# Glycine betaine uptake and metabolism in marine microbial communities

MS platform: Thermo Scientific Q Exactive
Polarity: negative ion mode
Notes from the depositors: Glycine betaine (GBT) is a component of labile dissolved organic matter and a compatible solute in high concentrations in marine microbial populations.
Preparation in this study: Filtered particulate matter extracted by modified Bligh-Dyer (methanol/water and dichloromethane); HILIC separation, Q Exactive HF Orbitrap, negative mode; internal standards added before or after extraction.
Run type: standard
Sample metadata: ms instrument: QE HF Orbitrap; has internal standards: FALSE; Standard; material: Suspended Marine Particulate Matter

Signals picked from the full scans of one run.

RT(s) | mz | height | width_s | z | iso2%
635 | 246.9300 | 1.4e5 | 13 | - | -
636 | 203.0923 | 9.6e4 | 6 | - | -
636 | 187.0611 | 2.1e5 | 13 | - | -
636 | 114.9352 | 2.0e5 | 11 | - | -
636 | 177.0775 | 1.9e5 | 12 | - | -
636 | 144.0557 | 1.5e5 | 11 | - | -
636 | 199.1698 | 1.2e5 | 16 | - | -
637 | 61.0032 | 9.0e5 | 4 | - | -
637 | 60.9566 | 3.0e5 | 32 | - | -
637 | 87.0188 | 1.3e5 | 10 | - | -
639 | 82.0286 | 3.2e5 | 14 | - | -
639 | 72.0079 | 1.2e5 | 24 | - | -
639 | 97.0396 | 1.2e5 | 9 | - | -
640 | 85.0283 | 1.3e5 | 24 | - | -
641 | 235.9536 | 1.5e5 | 15 | - | -
641 | 310.9020 | 1.4e5 | 7 | - | -
641 | 191.0557 | 1.4e5 | 8 | - | -
642 | 194.9053 | 4.6e5 | 26 | - | -
642 | 134.9596 | 1.6e5 | 27 | - | -
642 | 195.0506 | 1.5e5 | 12 | - | -
642 | 96.9837 | 1.4e5 | 16 | - | -
642 | 137.0347 | 1.2e5 | 13 | - | -
642 | 195.9054 | 1.0e5 | 18 | - | -
643 | 116.9275 | 7.2e5 | 121 | - | -
643 | 145.0510 | 6.4e5 | 6 | - | -
643 | 91.0290 | 6.2e5 | 13 | - | -
643 | 65.0133 | 5.3e5 | 6 | - | -
643 | 123.0553 | 3.1e5 | 14 | - | -
643 | 108.0192 | 2.6e5 | 6 | - | -
643 | 138.0663 | 2.2e5 | 6 | - | -
643 | 147.0667 | 1.9e5 | 9 | - | -
643 | 102.0549 | 1.6e5 | 74 | - | -
643 | 125.0346 | 1.3e5 | 6 | - | -
644 | 173.9567 | 5.4e5 | 13 | - | -
644 | 174.9539 | 3.2e5 | 16 | - | -
644 | 118.0400 | 2.6e5 | 6 | - | -
644 | 162.0665 | 2.1e5 | 7 | - | -
644 | 208.9343 | 1.9e5 | 15 | - | -
644 | 111.0553 | 1.8e5 | 10 | - | -
644 | 146.0715 | 1.7e5 | 12 | - | -
644 | 171.1383 | 1.5e5 | 31 | - | -
644 | 121.0397 | 1.3e5 | 12 | - | -
645 | 232.9246 | 4.3e5 | 14 | - | -
645 | 114.9349 | 2.3e5 | 11 | - | -
645 | 129.0911 | 1.1e5 | 8 | - | -
645 | 292.8916 | 9.4e4 | 5 | - | -
646 | 61.0268 | 3.1e5 | 24 | - | -
646 | 110.0348 | 2.1e5 | 17 | - | -
646 | 61.0065 | 1.9e5 | 18 | - | -
646 | 141.0005 | 1.0e5 | 16 | - | -
647 | 96.9763 | 5.0e5 | 28 | - | -
647 | 194.9394 | 1.6e5 | 15 | - | -
648 | 95.9790 | 6.6e5 | 27 | - | -
648 | 155.9460 | 1.6e5 | 19 | - | -
649 | 116.9334 | 1.3e5 | 6 | - | -
649 | 284.2680 | 8.4e4 | 8 | - | -
650 | 61.0174 | 6.5e5 | 6 | - | -
650 | 117.9276 | 1.2e5 | 14 | - | -
652 | 60.8695 | 7.3e5 | 20 | - | -
653 | 61.0097 | 1.8e5 | 30 | - | -
653 | 198.0781 | 1.3e5 | 7 | - | -
653 | 105.9346 | 1.2e5 | 13 | - | -
653 | 157.0115 | 1.1e5 | 7 | - | -
653 | 103.9978 | 1.0e5 | 9 | - | -
654 | 63.9995 | 1.6e5 | 12 | - | -
654 | 256.2364 | 1.0e5 | 21 | - | -
656 | 156.9425 | 1.6e5 | 77 | - | -
657 | 227.8517 | 2.0e5 | 25 | - | -
657 | 101.0233 | 1.2e5 | 37 | - | -
658 | 61.0019 | 5.6e5 | 4 | - | -
658 | 84.0079 | 2.9e5 | 21 | - | -
659 | 92.0242 | 6.1e5 | 5 | - | -
659 | 111.0553 | 3.3e5 | 4 | - | -
659 | 114.0185 | 2.4e5 | 15 | - | -
659 | 65.9972 | 2.0e5 | 10 | - | -
659 | 187.0616 | 1.6e5 | 7 | - | -
659 | 96.9589 | 1.6e5 | 67 | - | -
660 | 114.9351 | 2.1e5 | 26 | - | -
660 | 181.0137 | 1.6e5 | 14 | - | -
660 | 148.9610 | 1.2e5 | 11 | - | -
660 | 164.0345 | 1.1e5 | 37 | - | -
660 | 89.0232 | 9.4e4 | 7 | - | -
661 | 141.0004 | 8.9e4 | 10 | - | -
662 | 74.0235 | 1.5e5 | 7 | - | -
662 | 60.8696 | 6.8e5 | 7 | - | -
663 | 100.0393 | 1.0e5 | 12 | - | -
664 | 80.9156 | 1.3e5 | 6 | - | -
665 | 61.0271 | 3.5e5 | 20 | - | -
665 | 88.0392 | 2.8e5 | 8 | - | -
666 | 61.9912 | 1.3e5 | 10 | - | -
667 | 172.9761 | 1.6e5 | 8 | - | -
667 | 122.9665 | 1.0e5 | 10 | - | -
668 | 129.0911 | 1.2e5 | 21 | - | -
670 | 60.8695 | 5.1e5 | 10 | - | -
671 | 199.1698 | 1.2e5 | 14 | - | -
671 | 85.0283 | 1.1e5 | 5 | - | -
671 | 80.9156 | 1.0e5 | 6 | - | -
672 | 92.0242 | 8.6e5 | 4 | - | -
672 | 68.0130 | 8.6e5 | 4 | - | -
672 | 131.0354 | 8.5e5 | 6 | - | -
672 | 65.0133 | 8.2e5 | 8 | - | -
672 | 82.0286 | 7.2e5 | 5 | - | -
672 | 120.0556 | 6.6e5 | 9 | - | -
672 | 148.0507 | 6.5e5 | 8 | - | -
672 | 105.0447 | 6.5e5 | 4 | - | -
672 | 134.0350 | 6.4e5 | 5 | - | -
672 | 136.0506 | 6.3e5 | 8 | - | -
672 | 163.0617 | 6.3e5 | 8 | - | -
672 | 150.0664 | 6.2e5 | 6 | - | -
672 | 82.0399 | 6.0e5 | 4 | - | -
672 | 130.0400 | 5.4e5 | 9 | - | -
672 | 122.0349 | 5.2e5 | 8 | - | -
672 | 111.0553 | 5.1e5 | 6 | - | -
672 | 175.0614 | 4.5e5 | 4 | - | -
672 | 123.0553 | 4.4e5 | 4 | - | -
672 | 95.0239 | 4.3e5 | 8 | - | -
672 | 81.0446 | 4.2e5 | 7 | - | -
672 | 110.0348 | 4.2e5 | 9 | - | -
672 | 124.0506 | 3.3e5 | 9 | - | -
672 | 138.0662 | 3.1e5 | 8 | - | -
672 | 189.0772 | 3.0e5 | 11 | - | -
672 | 191.0560 | 1.3e5 | 8 | - | -
672 | 238.9485 | 1.2e5 | 12 | - | -
674 | 280.1041 | 1.8e5 | 12 | - | -
675 | 312.1304 | 1.9e5 | 12 | - | -
675 | 98.9656 | 1.2e5 | 7 | - | -
675 | 174.9543 | 9.8e4 | 8 | - | -
675 | 145.0610 | 4.3e5 | 14 | - | -
675 | 107.0240 | 3.2e5 | 24 | - | -
675 | 121.0396 | 2.2e5 | 8 | - | -
675 | 103.9978 | 1.2e5 | 12 | - | -
675 | 128.0343 | 1.1e5 | 12 | - | -
675 | 101.0233 | 1.1e5 | 10 | - | -
675 | 287.1251 | 8.3e4 | 6 | - | -
677 | 61.0269 | 2.8e5 | 15 | - | -
677 | 339.9043 | 3.7e5 | 67 | - | -
677 | 331.1151 | 2.8e5 | 7 | - | -
677 | 112.9981 | 1.7e5 | 45 | - | -
678 | 114.9349 | 2.0e5 | 4 | - | -
678 | 171.1383 | 1.4e5 | 6 | - | -
678 | 97.0396 | 1.3e5 | 11 | - | -
679 | 61.0270 | 2.3e5 | 12 | - | -
680 | 60.9787 | 2.0e5 | 25 | - | -
680 | 116.9334 | 1.3e5 | 31 | - | -
680 | 100.0393 | 9.5e4 | 14 | - | -
682 | 115.0389 | 2.1e5 | 9 | - | -
683 | 114.9352 | 2.3e5 | 38 | - | -
683 | 61.0049 | 2.0e5 | 9 | - | -
684 | 145.0510 | 5.2e5 | 6 | - | -
684 | 227.8518 | 2.1e5 | 19 | - | -
684 | 172.9761 | 1.4e5 | 17 | - | -
684 | 243.0989 | 1.3e5 | 18 | - | -
684 | 122.9664 | 8.1e4 | 5 | - | -
686 | 246.9299 | 2.0e5 | 45 | - | -
687 | 238.9485 | 1.6e5 | 13 | - | -
687 | 162.9592 | 1.4e5 | 13 | - | -
687 | 60.9737 | 1.3e5 | 13 | - | -
687 | 148.9610 | 1.3e5 | 28 | - | -
688 | 72.0079 | 1.2e5 | 6 | - | -
690 | 560.8759 | 1.3e5 | 6 | - | -
690 | 346.0560 | 1.1e5 | 9 | - | -
690 | 138.0187 | 1.6e5 | 89 | - | -
692 | 135.9442 | 1.1e5 | 21 | - | -
692 | 129.0911 | 1.3e5 | 37 | - | -
694 | 98.9657 | 1.3e5 | 19 | - | -
696 | 81.0446 | 2.2e5 | 37 | - | -
696 | 138.0664 | 1.4e5 | 6 | - | -
696 | 97.0396 | 1.1e5 | 9 | - | -
697 | 171.0057 | 4.4e5 | 11 | - | -
697 | 105.0447 | 3.1e5 | 8 | - | -
697 | 61.0269 | 2.9e5 | 23 | - | -
697 | 111.0553 | 1.9e5 | 8 | - | -
697 | 256.0956 | 1.8e5 | 9 | - | -
697 | 99.0188 | 1.7e5 | 31 | - | -
698 | 145.0510 | 6.6e5 | 5 | - | -
698 | 148.0508 | 4.1e5 | 4 | - | -
698 | 120.0556 | 3.8e5 | 6 | - | -
698 | 157.0512 | 3.5e5 | 6 | - | -
698 | 131.0346 | 3.3e5 | 10 | - | -
698 | 133.0510 | 3.3e5 | 8 | - | -
698 | 118.0400 | 3.2e5 | 8 | - | -
698 | 159.0669 | 3.0e5 | 7 | - | -
698 | 189.0776 | 1.8e5 | 12 | - | -
698 | 198.0780 | 1.4e5 | 8 | - | -
699 | 318.0962 | 5.1e5 | 10 | - | -
699 | 226.0182 | 1.2e5 | 16 | - | -
700 | 60.8695 | 7.0e5 | 6 | - | -
700 | 105.9347 | 2.6e5 | 8 | - | -
700 | 80.9156 | 2.1e5 | 30 | - | -
701 | 128.0343 | 5.1e5 | 11 | - | -
702 | 102.0549 | 5.4e5 | 10 | - | -
703 | 186.0252 | 1.9e5 | 15 | - | -
704 | 168.0271 | 2.9e5 | 11 | - | -
704 | 161.0449 | 2.3e5 | 15 | - | -
704 | 194.9962 | 1.2e5 | 12 | - | -
704 | 164.0345 | 1.0e5 | 17 | - | -
705 | 92.0494 | 1.7e5 | 71 | - | -
706 | 107.0240 | 2.3e5 | 12 | - | -
706 | 65.0133 | 3.5e5 | 20 | - | -
706 | 116.9333 | 8.4e4 | 4 | - | -
